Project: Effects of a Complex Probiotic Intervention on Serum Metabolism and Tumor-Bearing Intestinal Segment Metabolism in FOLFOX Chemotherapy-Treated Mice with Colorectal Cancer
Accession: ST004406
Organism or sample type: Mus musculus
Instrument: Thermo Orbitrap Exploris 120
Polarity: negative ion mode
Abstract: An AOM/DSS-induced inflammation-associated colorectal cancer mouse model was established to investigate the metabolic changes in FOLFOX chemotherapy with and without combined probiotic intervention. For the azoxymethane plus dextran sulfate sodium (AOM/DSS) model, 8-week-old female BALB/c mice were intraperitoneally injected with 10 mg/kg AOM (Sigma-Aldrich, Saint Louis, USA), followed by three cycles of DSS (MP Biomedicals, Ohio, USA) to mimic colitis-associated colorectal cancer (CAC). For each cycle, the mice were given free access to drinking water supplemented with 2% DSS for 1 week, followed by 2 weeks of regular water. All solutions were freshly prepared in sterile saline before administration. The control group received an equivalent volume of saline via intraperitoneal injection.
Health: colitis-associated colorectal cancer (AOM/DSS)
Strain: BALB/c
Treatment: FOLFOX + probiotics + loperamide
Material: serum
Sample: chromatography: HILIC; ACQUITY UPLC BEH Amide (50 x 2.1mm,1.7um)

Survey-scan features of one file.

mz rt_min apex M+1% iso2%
118.041 2.27 3.9e4 - -
619.287 2.27 3.4e4 - -
143.071 2.27 3.3e4 - -
167.836 2.27 3.3e4 - -
92.025 2.27 3.3e4 - -
269.066 2.28 1.1e6 12 -
610.335 2.28 1.6e5 24 -
320.098 2.28 4.6e4 - -
244.058 2.28 3.3e4 - -
257.102 2.29 9.3e4 - -
472.209 2.29 9.2e4 - -
249.185 2.29 5.2e4 - -
164.035 2.29 2.8e4 - -
599.319 2.29 2.8e4 - -
209.948 2.30 3.6e5 13 17
346.140 2.30 1.9e5 - -
281.175 2.30 1.2e5 - -
393.263 2.30 1.1e5 - -
697.355 2.30 8.7e4 - -
190.858 2.30 7.4e4 - -
871.688 2.30 5.8e4 - -
409.135 2.30 5.3e4 - -
192.855 2.30 4.5e4 - -
557.222 2.30 3.5e4 - -
228.204 2.30 2.9e4 - -
357.213 2.32 2.8e5 - -
271.191 2.32 1.7e5 - -
662.329 2.32 7.1e4 - -
248.059 2.32 6.5e4 - -
162.023 2.32 4.9e4 - -
216.980 2.33 6.3e5 - -
137.024 2.33 1.0e5 - -
307.154 2.33 9.8e4 - -
309.170 2.33 5.7e4 - -
263.164 2.33 5.2e4 - -
220.064 2.33 5.2e4 - -
243.159 2.33 4.0e4 - -
308.088 2.33 2.8e4 - -
276.076 2.34 2.2e5 - -
145.014 2.34 1.5e5 - -
843.657 2.34 1.1e5 - -
194.045 2.34 8.3e4 - -
321.137 2.34 6.6e4 - -
274.104 2.34 6.4e4 - -
268.952 2.34 5.2e4 - -
212.111 2.34 4.5e4 - -
205.028 2.34 4.2e4 - -
371.134 2.34 4.1e4 - -
215.014 2.34 3.6e4 - -
228.027 2.34 3.3e4 - -
365.088 2.34 2.9e4 - -
230.996 2.35 1.8e6 9 5
277.073 2.35 8.7e5 11 3
252.978 2.35 7.4e4 - -
353.929 2.35 6.8e4 - -
241.144 2.35 6.1e4 - -
267.159 2.37 1.1e5 - -
815.626 2.37 8.8e4 - -
172.097 2.37 4.3e4 - -
227.103 2.37 3.0e4 - -
269.175 2.38 5.0e5 15 -
446.194 2.38 1.1e5 - -
223.169 2.38 8.5e4 - -
506.215 2.38 7.7e4 - -
190.071 2.38 4.8e4 - -
186.077 2.38 4.8e4 - -
147.066 2.38 3.6e4 - -
215.032 2.39 1.4e6 7 33
432.184 2.39 1.2e5 - -
388.194 2.39 9.9e4 - -
325.201 2.39 5.8e4 - -
530.278 2.39 5.0e4 - -
257.175 2.40 2.9e5 17 -
220.975 2.40 6.5e4 - -
640.344 2.40 3.4e4 - -
283.077 2.42 1.7e6 10 2
242.051 2.42 9.1e5 7 -
256.058 2.42 5.1e5 9 31
179.055 2.42 3.4e5 - -
160.061 2.42 7.3e4 - -
295.154 2.42 7.1e4 - -
638.329 2.42 6.8e4 - -
220.082 2.42 4.9e4 - -
188.082 2.43 6.7e5 11 -
386.200 2.43 1.5e5 - -
251.078 2.43 6.6e4 - -
99.008 2.43 4.3e4 - -
327.071 2.43 3.7e4 - -
285.093 2.44 2.6e5 - -
525.033 2.44 1.4e5 - -
258.074 2.44 9.9e4 - -
315.071 2.44 8.1e4 - -
222.098 2.44 7.6e4 - -
144.102 2.44 7.5e4 - -
366.108 2.44 6.7e4 - -
175.097 2.44 6.6e4 - -
346.024 2.44 5.1e4 - -
262.012 2.44 4.7e4 - -
273.090 2.44 3.7e4 - -
349.001 2.44 3.6e4 - -
